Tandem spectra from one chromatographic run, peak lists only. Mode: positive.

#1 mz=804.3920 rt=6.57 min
mz,intensity
91.9496,9
150.0912,46
187.1227,6
215.1176,4
243.1125,50
268.1288,16
268.7912,5
286.1204,4
295.1647,9
298.1547,11
312.7786,4
326.1496,13
354.0330,5
420.1913,100
429.1924,4
503.2282,13
512.6885,5
634.5716,5
669.3024,5
760.2217,5
794.1243,5
804.3920,7

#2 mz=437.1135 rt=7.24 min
mz,intensity
156.0324,7
301.2020,11
319.2127,2
320.1520,2
337.1786,55
339.1758,20
355.1892,10
357.1862,4
402.0759,2
419.1025,76
437.1132,100

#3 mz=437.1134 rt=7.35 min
mz,intensity
109.1014,2
156.0323,11
301.2018,17
303.2174,6
319.2122,3
320.1519,3
337.1783,76
339.1755,23
339.1940,4
355.1889,12
357.1860,3
402.0756,3
419.1022,100
437.1129,93

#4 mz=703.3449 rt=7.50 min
mz,intensity
120.0809,5
150.0912,37
179.0814,2
187.1229,4
215.1177,15
243.1126,68
255.1199,3
277.1543,3
298.1546,11
308.1278,3
326.1496,21
420.1914,100
443.2284,3
503.2286,19
519.2596,3

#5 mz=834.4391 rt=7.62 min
mz,intensity
150.0912,25
215.1176,16
235.2106,8
243.1125,41
281.7803,8
294.3444,8
295.1649,15
298.1756,8
308.0664,7
325.1793,9
356.0766,7
420.1912,100
502.8884,8
527.4264,8
647.2704,8
657.6360,8
671.0916,8
699.3490,9
724.4844,8
775.4971,7
788.2564,9
816.3929,7

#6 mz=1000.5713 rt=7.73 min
mz,intensity
150.0910,36
181.1332,6
209.1280,25
341.2271,6
382.1094,5
386.2066,100
395.8796,5
471.6807,5
480.2717,5
503.0818,5
531.3950,4
585.1685,4
597.3591,7
728.5643,5
741.1653,5
747.7167,5
778.8745,5
783.4661,5
839.1332,5
891.6736,5
917.6831,5
982.5584,36

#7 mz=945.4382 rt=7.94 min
mz,intensity
149.0265,5
150.0912,11
151.0864,3
162.0548,13
176.0816,3
179.0813,15
243.0795,74
243.1336,6
262.1183,3
268.1288,19
295.1648,14
326.1164,8
356.1599,7
386.2068,5
391.1970,7
409.2076,11
420.1582,100
503.1953,13
685.3006,3
740.3604,3
804.3587,5
881.4399,4

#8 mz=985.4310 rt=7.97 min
mz,intensity
91.9503,12
245.2407,8
256.2216,7
286.7716,8
340.1160,8
464.4460,7
465.9955,8
489.1435,8
509.7850,8
566.2465,7
578.2302,7
597.1196,8
634.1010,7
743.0433,7
775.7161,9
804.9780,8
825.7729,8
891.2009,8
903.2507,9
910.6613,8
921.4317,100
985.4306,69

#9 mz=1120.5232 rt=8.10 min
mz,intensity
150.0909,5
151.0863,4
158.0809,5
162.0545,14
179.0811,8
213.1229,4
231.1335,11
243.0792,66
295.1645,12
308.1596,11
326.1164,10
356.1598,8
391.1972,5
400.2069,24
407.1910,6
409.2072,5
420.1578,100
425.2020,11
503.1948,26
716.3834,4
943.4205,5
1038.5122,4

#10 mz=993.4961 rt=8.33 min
mz,intensity
150.0913,8
162.0548,4
167.0814,4
179.0814,5
243.0796,39
295.1649,15
308.1602,57
326.1707,59
342.1659,3
356.1643,4
386.2072,10
387.2106,7
420.1585,100
421.2443,4
439.2549,40
455.2500,4
533.2427,12
537.2377,5
715.3478,17
733.3588,4
834.4057,19
911.4874,5

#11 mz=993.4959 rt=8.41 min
mz,intensity
128.8264,4
179.0814,4
243.0794,29
295.1649,14
308.1601,42
326.1707,54
343.3195,4
386.2066,4
387.2102,4
420.1583,100
439.2547,21
519.2271,6
533.2427,9
537.2383,4
569.2925,4
694.3159,4
715.3478,7
733.3569,7
766.9777,4
834.4059,19
911.4852,4
974.6530,4

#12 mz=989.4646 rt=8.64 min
mz,intensity
131.1744,3
140.1069,7
149.0267,5
150.0913,3
162.0549,4
168.1019,15
179.0815,10
243.0797,48
269.1494,16
295.1652,10
326.1167,10
356.1599,4
392.1639,3
417.2131,15
420.1585,100
435.2238,18
503.1956,14
571.2230,2
685.3004,5
693.0431,2
729.3809,3
953.4450,2

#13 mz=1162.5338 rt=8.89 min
mz,intensity
105.8930,5
128.8553,5
150.0914,32
215.1177,9
235.8404,5
243.1126,19
247.2544,5
420.1916,100
449.4144,5
461.6732,5
510.2921,6
548.3303,5
645.3813,13
792.7233,5
898.1724,5
955.7829,5
971.1673,5
1003.2997,6
1040.3110,5
1053.1241,6
1064.5660,58
1112.4541,6

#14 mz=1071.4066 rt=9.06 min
mz,intensity
86.0969,4
142.0863,4
148.0756,38
149.0790,16
162.0549,8
167.0814,6
179.0814,12
226.1225,6
228.0016,4
243.0796,43
308.1601,94
322.0071,4
326.1707,100
356.1640,4
373.0756,12
421.2442,4
439.2547,45
498.0689,98
611.1523,10
615.1478,4
793.2579,17
912.3169,15

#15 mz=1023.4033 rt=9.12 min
mz,intensity
86.0969,3
153.1386,3
158.0811,4
181.1334,13
209.1283,30
228.0017,19
259.1287,12
268.1289,18
292.1652,4
324.1552,3
352.0540,2
373.0756,5
407.1921,8
425.2028,15
464.1178,100
547.1549,9
848.3172,2

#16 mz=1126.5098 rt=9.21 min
mz,intensity
132.9783,3
387.2126,3
420.1586,3
524.5640,3
555.8191,3
578.2610,3
591.9664,3
604.8148,3
614.4926,3
642.5912,3
677.3416,3
685.4721,3
773.1900,3
787.4323,3
903.4221,29
939.3547,4
963.4434,4
967.4185,7
1062.5116,100
1082.0884,3
1106.8954,3
1126.5100,60

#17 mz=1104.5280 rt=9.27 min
mz,intensity
149.0268,4
150.0915,8
162.0550,11
179.0816,13
197.1286,8
215.1392,25
225.1234,5
243.0799,70
295.1653,13
308.1605,10
326.1170,14
356.1606,6
384.2131,34
391.1977,14
392.1641,4
409.2083,13
420.1589,100
500.1003,4
503.1962,26
550.2875,8
685.3017,5
927.4282,4

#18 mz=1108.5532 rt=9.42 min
mz,intensity
91.9506,3
150.0915,9
189.9723,3
196.1329,3
259.0209,3
305.3083,4
363.9966,3
392.7974,4
420.1921,10
479.7141,3
506.3375,3
544.0399,3
609.2142,3
610.5502,3
685.6146,3
742.7300,3
808.1263,3
841.3336,3
949.4641,39
964.5917,3
1102.6631,3
1108.5540,100

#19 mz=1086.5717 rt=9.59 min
mz,intensity
86.0970,3
150.0914,29
153.1386,2
181.1335,11
209.1284,33
213.1234,5
225.1233,4
231.1339,11
243.1340,2
274.1435,3
292.1654,7
295.1651,4
308.1605,8
386.2074,100
391.1974,6
400.2078,17
407.1925,4
409.2080,4
425.2029,7
469.2448,11
566.2820,5
860.4393,2

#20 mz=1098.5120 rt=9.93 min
mz,intensity
91.9505,10
150.0913,8
187.9236,5
230.8295,5
243.1127,6
271.8131,6
308.1604,6
324.1555,6
342.1658,6
386.2072,10
454.1533,11
464.1179,10
469.4857,5
470.7522,5
617.5718,5
730.0170,6
775.7051,7
777.3174,6
788.1988,7
939.4204,19
967.4533,30
1098.5118,100

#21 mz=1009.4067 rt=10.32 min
mz,intensity
86.0969,5
153.1385,4
167.0814,2
181.1334,15
209.1283,34
228.0017,2
229.9997,23
243.1337,12
268.1289,20
292.1653,5
308.1602,3
354.0519,3
375.0735,5
391.1973,7
409.2079,18
464.1178,6
465.1212,7
466.1158,100
549.1528,9

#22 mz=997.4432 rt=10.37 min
mz,intensity
120.0809,6
184.0523,22
187.1229,5
215.1178,14
243.1126,39
243.1337,12
268.1289,20
298.1548,3
308.1602,2
326.1496,5
329.1260,6
391.1973,8
409.2079,19
454.1526,100
537.1898,10

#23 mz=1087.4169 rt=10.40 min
mz,intensity
120.0810,9
186.1124,14
187.1230,6
215.1179,18
228.0017,5
229.9997,28
243.1127,51
268.1290,30
287.1599,17
324.1552,7
326.1497,6
342.1659,4
352.1865,3
375.0735,6
435.2238,12
453.2343,17
455.2494,3
498.1023,13
499.1056,8
500.1002,100
583.1373,8
884.3005,3

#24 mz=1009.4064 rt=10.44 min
mz,intensity
86.0970,4
153.1386,3
181.1335,14
209.1284,29
228.0017,3
229.9998,23
243.1128,6
243.1339,12
268.1291,17
292.1655,4
308.1603,5
326.1708,3
375.0736,6
391.1975,6
409.2081,13
420.1920,3
436.1867,3
464.1180,6
465.1213,6
466.1160,100
498.1023,5
549.1531,8

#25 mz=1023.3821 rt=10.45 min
mz,intensity
120.0809,15
142.0862,3
158.0963,2
167.0813,4
187.1228,9
215.1177,29
228.0016,43
243.1126,64
243.1335,16
250.1183,2
268.1288,29
298.1546,5
308.1601,4
326.1495,8
373.0753,9
386.0382,4
391.1971,10
409.2077,15
498.1019,100
581.1390,8

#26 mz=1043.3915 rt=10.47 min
mz,intensity
120.0810,10
142.0863,2
167.0815,3
187.1230,6
215.1179,20
228.0018,4
229.9998,28
243.1128,51
243.1338,15
244.1161,3
268.1291,25
298.1549,3
308.1604,3
326.1499,6
375.0737,6
388.0365,2
391.1975,9
409.2081,20
498.1024,7
499.1058,7
500.1003,100
583.1374,8

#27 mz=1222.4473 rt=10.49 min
mz,intensity
91.9496,16
243.1130,10
342.3022,8
352.1868,7
363.4353,8
518.2342,8
585.0883,8
588.8768,8
611.9054,8
644.9333,7
654.7111,7
700.9196,7
740.2087,12
893.4891,8
938.5756,7
1010.1518,8
1047.3635,33
1060.1404,8
1118.4501,8
1145.6064,8
1173.9208,8
1222.4482,100

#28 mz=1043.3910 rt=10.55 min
mz,intensity
120.0810,9
167.0816,4
187.1230,6
215.1179,21
228.0018,4
229.9998,29
243.1128,49
243.1339,15
244.1161,3
268.1291,26
298.1550,3
308.1604,3
326.1499,7
375.0738,6
391.1976,8
409.2082,19
498.1025,6
499.1058,7
500.1004,100
583.1375,9

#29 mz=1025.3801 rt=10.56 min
mz,intensity
120.0810,18
167.0816,3
187.1230,7
215.1179,31
228.0018,6
229.9998,45
243.1128,73
243.1339,16
244.1161,5
250.1186,3
268.1291,36
298.1549,5
308.1603,4
326.1498,10
375.0737,9
388.0366,4
391.1976,10
409.2082,17
498.1023,4
499.1060,7
500.1003,100
583.1374,8

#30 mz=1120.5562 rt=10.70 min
mz,intensity
120.0810,9
150.0913,4
166.0862,40
187.1229,5
194.0811,5
197.1284,9
215.1179,19
215.1390,27
225.1232,5
243.1127,53
250.1184,3
308.1602,7
311.1599,7
326.1498,8
384.2127,27
391.1974,13
409.2080,12
420.1917,7
435.2235,3
436.1866,100
519.2239,15
550.2872,8

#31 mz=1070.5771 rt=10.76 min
mz,intensity
86.0970,3
150.0914,29
153.1386,3
181.1335,11
197.1284,6
209.1284,33
215.1390,16
225.1233,4
274.1436,3
292.1654,5
295.1651,4
308.1603,5
384.2128,21
386.2073,100
391.1974,9
409.2080,8
469.2445,12
550.2872,6

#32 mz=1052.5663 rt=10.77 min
mz,intensity
86.0970,5
150.0914,38
153.1387,4
167.0815,3
181.1335,16
197.1285,9
209.1284,47
215.1390,21
225.1233,4
264.1706,3
274.1437,3
292.1654,6
295.1652,5
308.1604,4
384.2129,20
386.2074,100
391.1975,12
409.2081,9
469.2446,11
550.2872,4

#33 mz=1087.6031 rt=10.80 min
mz,intensity
86.0970,3
150.0913,21
153.1386,2
181.1335,8
197.1284,4
209.1283,22
215.1389,14
225.1232,3
274.1436,2
292.1653,3
295.1650,3
308.1602,6
384.2127,26
386.2072,100
391.1973,8
409.2080,8
469.2445,14
550.2870,11
669.3604,2
844.4447,3
893.4760,3
1052.5658,4

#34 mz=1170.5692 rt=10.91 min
mz,intensity
91.9504,8
140.1069,14
167.1065,7
168.1017,12
243.1126,9
264.0832,7
308.1600,14
309.1634,8
325.1582,10
334.1758,21
342.1656,8
365.0497,7
366.9377,7
400.2077,11
420.1586,9
420.1911,8
482.3633,7
729.2717,6
908.8276,7
967.4528,91
1083.1310,6
1170.5682,100

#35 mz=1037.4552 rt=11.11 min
mz,intensity
167.0815,7
181.1335,8
209.1284,20
228.0017,16
243.1127,4
282.1446,5
308.1602,83
326.1708,93
334.1759,8
335.1793,4
352.1865,11
353.1898,5
373.0756,6
420.1916,8
421.1949,5
421.2443,4
439.2550,44
464.1179,100
465.2707,7
466.2742,6
577.2021,6
759.3071,6

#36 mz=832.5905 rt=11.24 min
mz,intensity
100.1124,100
196.1330,10
241.1907,31
354.2747,44
467.3588,68
580.4427,60

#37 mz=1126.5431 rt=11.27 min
mz,intensity
168.1018,8
215.1178,7
243.1127,11
251.1390,11
338.1707,5
381.4428,4
386.2068,8
395.8954,4
398.6929,5
436.2436,5
464.2184,4
580.9460,5
638.6072,10
638.6407,5
656.6179,7
684.1304,5
722.3878,5
967.4529,73
1011.6116,5
1027.1217,5
1120.5463,5
1126.5425,100

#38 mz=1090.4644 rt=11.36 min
mz,intensity
142.0862,3
167.0815,4
215.1178,7
229.9996,9
243.1127,19
282.1446,3
308.1602,70
309.1636,4
326.1708,100
327.1741,6
344.1814,3
375.0736,4
421.2444,3
439.2549,59
440.2582,5
498.1022,5
499.1056,6
500.1000,73
613.1843,5
795.2894,4
813.2996,3
914.3477,5

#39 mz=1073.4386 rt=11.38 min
mz,intensity
120.0809,4
142.0862,5
167.0814,7
215.1177,8
229.9996,13
243.1125,25
282.1445,4
298.1758,3
308.1601,100
309.1634,6
326.1707,95
327.1740,7
356.1965,4
375.0733,4
439.2547,37
440.2582,3
498.1018,5
499.1053,6
500.0998,76
613.1837,5
795.2883,4
914.3470,3

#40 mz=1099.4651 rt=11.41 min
mz,intensity
120.0809,5
150.0912,24
187.1228,2
188.1279,8
215.1177,10
216.1229,9
243.1125,37
268.1288,6
289.1753,2
295.1649,6
299.1598,2
317.1703,15
326.1494,4
334.1758,2
352.1864,2
382.1968,4
386.2072,2
420.1913,100
465.2342,6
483.2445,17
503.2285,11
1019.5063,3

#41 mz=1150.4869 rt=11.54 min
mz,intensity
86.0969,6
153.1385,5
167.0814,4
181.1334,19
197.1283,15
209.1283,38
215.1388,34
225.1231,7
228.0016,5
229.9996,30
292.1652,6
308.1601,10
354.0518,5
375.0734,4
384.2126,36
391.1972,19
409.2078,15
464.1177,9
465.1211,8
466.1157,100
549.1526,14
550.2869,7

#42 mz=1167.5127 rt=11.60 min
mz,intensity
86.0969,5
153.1386,4
167.0815,5
181.1335,10
197.1284,11
209.1284,26
215.1389,26
225.1232,6
228.0017,4
229.9997,19
292.1653,6
308.1602,12
326.1707,3
384.2127,41
386.2073,4
391.1974,17
409.2079,15
464.1176,8
465.1211,10
466.1158,100
549.1529,14
550.2872,12

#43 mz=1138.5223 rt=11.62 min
mz,intensity
120.0809,9
142.0862,3
167.0814,4
184.0523,30
187.1229,6
197.1283,13
215.1178,19
215.1389,37
225.1232,7
243.1126,45
250.1184,3
298.1547,3
308.1601,12
326.1497,8
326.1707,3
329.1260,5
384.2126,41
391.1973,20
409.2079,14
454.1525,100
537.1898,16
550.2870,8

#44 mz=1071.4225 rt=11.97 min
mz,intensity
120.0810,9
167.0815,2
170.1176,3
187.1230,6
215.1180,19
228.0018,5
229.9998,27
243.1128,46
244.1161,3
268.1292,32
271.1652,13
308.1604,4
326.1499,6
326.1710,3
336.1917,3
375.0738,6
419.2290,9
437.2395,18
498.1023,8
499.1058,7
500.1003,100
583.1373,8

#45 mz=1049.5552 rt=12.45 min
mz,intensity
120.0809,3
150.0913,16
188.1280,10
215.1177,5
216.1229,9
243.1126,20
295.1649,5
317.1703,3
328.2016,2
356.1813,2
356.1967,3
382.1969,100
400.2075,23
420.1914,58
495.2810,4
513.2916,17
533.2755,5
715.3807,6
733.3914,2

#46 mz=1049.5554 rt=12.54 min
mz,intensity
120.0810,2
150.0913,12
188.1281,10
215.1178,5
216.1229,12
243.1126,23
295.1651,4
308.1278,2
311.1753,2
317.1706,4
356.1965,4
382.1970,100
400.2076,24
420.1915,56
495.2811,4
513.2919,18
533.2759,5
715.3809,6
733.3918,2

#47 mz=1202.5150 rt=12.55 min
mz,intensity
140.1069,41
166.0862,10
168.1018,98
209.1284,7
223.1439,52
229.9997,7
241.1544,12
243.1126,6
251.1388,34
334.1758,100
408.2490,32
436.1865,23
436.2440,91
447.2600,6
466.1156,22
519.2812,19
549.1525,10
632.3650,11
731.3762,10
749.3860,9
1043.4238,7
1202.5134,12

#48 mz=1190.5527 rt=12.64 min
mz,intensity
120.0809,5
140.1069,46
168.1018,100
184.0523,19
215.1178,11
223.1439,47
241.1544,13
243.1126,25
251.1387,37
320.1603,5
326.1497,7
334.1758,39
342.0889,3
352.1865,6
408.2490,29
417.2128,11
436.2438,99
454.1524,58
537.1896,17
602.3181,4
719.3968,4
1190.5516,4

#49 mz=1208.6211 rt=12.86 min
mz,intensity
140.1070,2
168.1019,5
169.1053,3
223.1441,4
243.1130,2
251.1389,2
321.8980,2
335.1793,3
382.1976,2
436.2439,10
437.2479,4
438.2505,3
441.2476,2
509.2723,2
778.9941,2
1005.5062,3
1010.7927,2
1023.5155,63
1049.2604,2
1103.8926,1
1109.9707,2
1208.6211,100

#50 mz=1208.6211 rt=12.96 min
mz,intensity
168.1020,5
223.1443,2
289.8353,2
334.1764,4
335.1791,2
351.7298,2
382.1972,14
400.2079,9
436.2445,3
438.2511,4
464.1179,10
513.2919,19
624.6900,2
641.5950,2
706.9372,3
799.5976,2
855.3839,2
878.3661,3
906.4367,3
1018.7191,2
1023.5164,64
1208.6216,100

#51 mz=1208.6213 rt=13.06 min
mz,intensity
91.9505,6
382.1977,8
400.2078,6
457.4006,6
464.1184,7
513.2919,14
523.8128,3
555.9852,3
569.7379,3
591.4126,3
611.7847,3
775.7115,3
804.1246,4
838.3478,3
1023.5164,72
1031.7581,3
1153.1235,3
1190.6620,4
1190.9708,3
1199.9120,3
1206.4806,4
1208.6218,100

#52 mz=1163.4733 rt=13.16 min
mz,intensity
120.0810,3
184.0524,7
188.1282,6
215.1180,4
216.1230,9
217.1547,3
243.1128,12
299.1599,2
317.1706,4
329.1260,3
356.1968,2
382.1972,100
400.2079,39
420.1917,3
454.1528,44
457.3999,7
495.2812,5
513.2920,45
567.2372,5
749.3419,7
767.3524,6
868.4014,2

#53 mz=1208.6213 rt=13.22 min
mz,intensity
188.1281,14
215.1177,5
216.1230,8
228.0016,6
243.1126,13
244.1158,3
317.1704,4
382.1969,100
383.2002,45
400.2076,36
401.2108,14
495.2810,6
498.1020,30
499.1055,20
500.0999,3
513.2916,34
514.2952,20
611.1860,3
612.1893,5
794.2939,4
1023.5148,3
1208.6219,5

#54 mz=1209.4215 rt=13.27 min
mz,intensity
188.1280,8
215.1177,3
216.1228,8
229.9996,5
243.1125,10
317.1703,5
356.1812,2
382.1968,100
383.2001,7
400.2075,34
401.2108,3
495.2810,5
498.1018,4
499.1054,3
500.0998,31
513.2915,34
514.2950,3
613.1835,3
795.2886,4
813.2987,2

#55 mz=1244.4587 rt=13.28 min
mz,intensity
188.1280,7
215.1176,2
216.1229,6
229.9996,4
243.1125,9
317.1704,4
382.1968,100
383.2001,7
400.2074,53
495.2809,6
498.1020,6
499.1051,4
500.0998,41
513.2915,92
514.2951,9
515.2985,3
531.3020,2
613.1833,3
795.2883,4
813.2991,11
914.3467,5
1129.4623,2

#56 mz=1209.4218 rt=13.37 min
mz,intensity
91.9494,3
188.1277,7
215.1175,3
216.1226,9
229.9993,8
243.1122,15
317.1699,3
336.1910,5
382.1964,100
383.1996,6
400.2069,34
466.1152,3
495.2804,4
498.1013,4
499.1043,4
500.0992,32
513.2909,32
514.2942,2
613.1818,2
795.2881,5
813.2977,3

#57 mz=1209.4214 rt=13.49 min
mz,intensity
188.1279,9
215.1177,3
215.1388,2
216.1228,9
229.9994,5
243.1125,9
317.1701,4
356.1963,4
382.1967,100
383.1997,6
400.2073,30
401.2104,3
467.2864,3
495.2809,5
498.1017,6
499.1047,5
500.0996,38
513.2913,37
514.2951,6
613.1837,4
795.2885,5
1024.5151,4

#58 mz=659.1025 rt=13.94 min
mz,intensity
140.1065,3
215.1175,2
221.1531,5
222.1565,3
301.2154,3
315.1625,6
323.1976,2
333.1731,8
333.2029,13
341.2083,3
359.2185,16
365.2292,4
371.1622,7
383.2185,4
424.0947,6
623.1248,100
641.3532,3
659.1014,90

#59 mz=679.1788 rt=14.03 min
mz,intensity
121.1012,10
157.0776,5
184.0424,10
201.0689,36
241.0636,3
343.1873,9
357.1028,6
359.2186,10
371.1621,10
383.0835,23
385.0976,19
385.1777,8
393.0793,12
401.0941,14
421.0742,19
441.1255,7
585.1594,65
621.1359,100
625.1908,4
643.2012,3
661.1672,10
679.1776,13

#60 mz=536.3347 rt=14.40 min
mz,intensity
149.0446,6
167.0551,7
221.0839,3
223.0632,3
239.0944,5
262.2523,2
281.0504,9
283.0297,2
297.0818,1
299.0610,67
344.9756,3
359.0277,7
415.0358,17
503.1066,8
536.3336,100

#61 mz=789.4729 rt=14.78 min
mz,intensity
100.1124,23
236.2006,13
264.1955,100
308.1965,25
526.2844,8
571.3851,3

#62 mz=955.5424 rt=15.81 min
mz,intensity
555.1874,41
572.1902,12
595.1823,3
609.1978,3
627.2084,100
645.2191,65
677.2452,26

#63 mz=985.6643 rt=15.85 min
mz,intensity
313.2733,5
325.2136,3
385.1784,4
420.1915,3
431.8448,2
585.1981,21
600.1710,7
625.1927,5
657.2193,100
675.2298,27
707.2559,14
985.6641,61

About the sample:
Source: Cyanobacteria
MS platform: Q Exactive
Preparation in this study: Crude extract, SPE fractions and purified compound analysed by UHR-MS/MS on a Q Exactive at 140k resolution.
Sample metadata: extract: crude extract; method: Q Exactive, 140k resolution
Project: MS/MS screening of Rivulariapeptolide Extracts
